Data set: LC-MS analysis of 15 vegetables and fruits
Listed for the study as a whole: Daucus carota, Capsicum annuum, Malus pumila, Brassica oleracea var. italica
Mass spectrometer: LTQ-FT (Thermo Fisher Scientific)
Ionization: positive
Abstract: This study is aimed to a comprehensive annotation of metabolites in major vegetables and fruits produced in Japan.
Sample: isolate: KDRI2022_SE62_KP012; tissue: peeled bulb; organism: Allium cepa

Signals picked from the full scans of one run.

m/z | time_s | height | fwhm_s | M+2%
751.771 | 171 | 9.5e2 | 47 | -
675.326 | 178 | 9.0e2 | 27 | -
750.983 | 186 | 8.8e2 | 34 | -
675.337 | 188 | 9.0e2 | 12 | -
670.709 | 191 | 1.2e3 | 55 | -
613.690 | 191 | 8.0e2 | 23 | -
964.828 | 193 | 1.7e3 | 27 | -
967.417 | 197 | 1.4e3 | 45 | -
561.197 | 204 | 9.2e2 | 30 | -
614.741 | 207 | 2.9e3 | 96 | -
616.855 | 207 | 7.0e2 | 26 | -
610.568 | 209 | 1.2e3 | 175 | -
673.637 | 213 | 8.8e2 | 29 | -
676.602 | 222 | 9.5e2 | 62 | -
959.677 | 224 | 1.5e3 | 47 | -
846.076 | 225 | 1.0e3 | 17 | -
610.562 | 230 | 1.1e3 | 21 | -
841.117 | 234 | 1.3e3 | 30 | -
612.647 | 236 | 2.2e3 | 41 | -
967.424 | 238 | 1.3e3 | 35 | -
750.206 | 243 | 2.5e3 | 120 | -
561.198 | 245 | 7.6e2 | 29 | -
964.829 | 248 | 1.5e3 | 11 | -
611.952 | 253 | 7.4e2 | 20 | -
959.668 | 258 | 1.6e3 | 27 | -
675.324 | 262 | 8.3e2 | 25 | -
751.777 | 264 | 9.1e2 | 28 | -
749.416 | 264 | 6.3e2 | 23 | -
959.689 | 265 | 1.6e3 | 16 | -
1122.355 | 273 | 9.9e2 | 12 | -
1127.651 | 279 | 9.5e2 | 20 | -
964.824 | 280 | 1.5e3 | 16 | -
563.834 | 297 | 7.4e2 | 23 | -
615.790 | 307 | 6.4e3 | 146 | -
253.085 | 307 | 5.1e3 | 32 | -
145.049 | 314 | 8.0e3 | 33 | -
847.069 | 314 | 3.4e3 | 22 | -
676.597 | 314 | 3.0e3 | 21 | -
750.201 | 317 | 9.6e3 | 72 | -
967.408 | 317 | 5.8e3 | 27 | -
610.564 | 317 | 4.6e3 | 66 | -
284.993 | 317 | 3.7e3 | 26 | -
675.336 | 317 | 3.2e3 | 24 | -
303.004 | 320 | 3.3e3 | 19 | -
224.011 | 322 | 1.0e4 | 66 | -
843.093 | 322 | 8.5e3 | 23 | -
199.029 | 322 | 5.3e3 | 127 | -
611.602 | 322 | 4.1e3 | 60 | -
846.072 | 322 | 3.8e3 | 40 | -
283.262 | 325 | 3.1e3 | 56 | -
750.993 | 325 | 2.9e3 | 34 | -
235.169 | 325 | 2.5e3 | 27 | -
670.707 | 327 | 4.4e3 | 73 | -
1120.600 | 330 | 4.3e3 | 19 | -
613.685 | 330 | 3.9e3 | 23 | -
227.982 | 333 | 1.1e4 | 235 | -
242.084 | 333 | 2.2e3 | 23 | -
249.206 | 337 | 1.8e4 | 250 | -
199.988 | 340 | 1.7e4 | 175 | -
841.119 | 340 | 4.8e3 | 26 | -
274.005 | 340 | 2.9e3 | 23 | -
391.283 | 350 | 1.3e4 | 248 | -
846.059 | 353 | 3.6e3 | 41 | -
207.159 | 358 | 4.5e3 | 143 | -
841.113 | 358 | 3.3e3 | 54 | -
304.246 | 358 | 2.7e3 | 23 | -
287.221 | 360 | 1.1e4 | 248 | -
613.835 | 360 | 6.9e3 | 26 | -
392.286 | 360 | 3.6e3 | 153 | -
266.232 | 360 | 2.7e3 | 66 | -
841.134 | 363 | 3.3e3 | 24 | -
331.322 | 363 | 1.3e3 | 26 | -
198.185 | 366 | 8.7e3 | 259 | -
676.599 | 366 | 3.5e3 | 31 | -
242.084 | 366 | 2.2e3 | 21 | -
279.158 | 370 | 2.3e3 | 190 | -
1221.976 | 373 | 3.2e3 | 39 | -
1121.983 | 373 | 2.3e3 | 29 | -
236.091 | 376 | 1.6e3 | 25 | -
610.570 | 379 | 3.4e3 | 21 | -
176.013 | 384 | 3.2e3 | 190 | -
611.605 | 387 | 2.9e3 | 38 | -
304.891 | 387 | 1.3e3 | 15 | -
325.210 | 391 | 7.1e3 | 248 | -
303.004 | 399 | 1.8e3 | 29 | -
182.985 | 403 | 7.3e3 | 251 | -
319.282 | 403 | 1.8e3 | 35 | -
847.059 | 413 | 3.7e3 | 69 | -
562.955 | 413 | 2.8e3 | 25 | -
839.163 | 417 | 3.3e3 | 75 | -
670.709 | 417 | 3.2e3 | 56 | -
253.085 | 417 | 2.2e3 | 72 | -
176.972 | 417 | 2.1e3 | 56 | -
268.062 | 417 | 1.6e3 | 38 | -
229.143 | 420 | 1.7e3 | 30 | -
959.677 | 428 | 4.0e3 | 59 | -
736.556 | 428 | 2.8e3 | 20 | -
437.344 | 431 | 4.7e3 | 197 | -
331.320 | 435 | 2.3e3 | 100 | -
225.996 | 435 | 1.3e3 | 26 | -
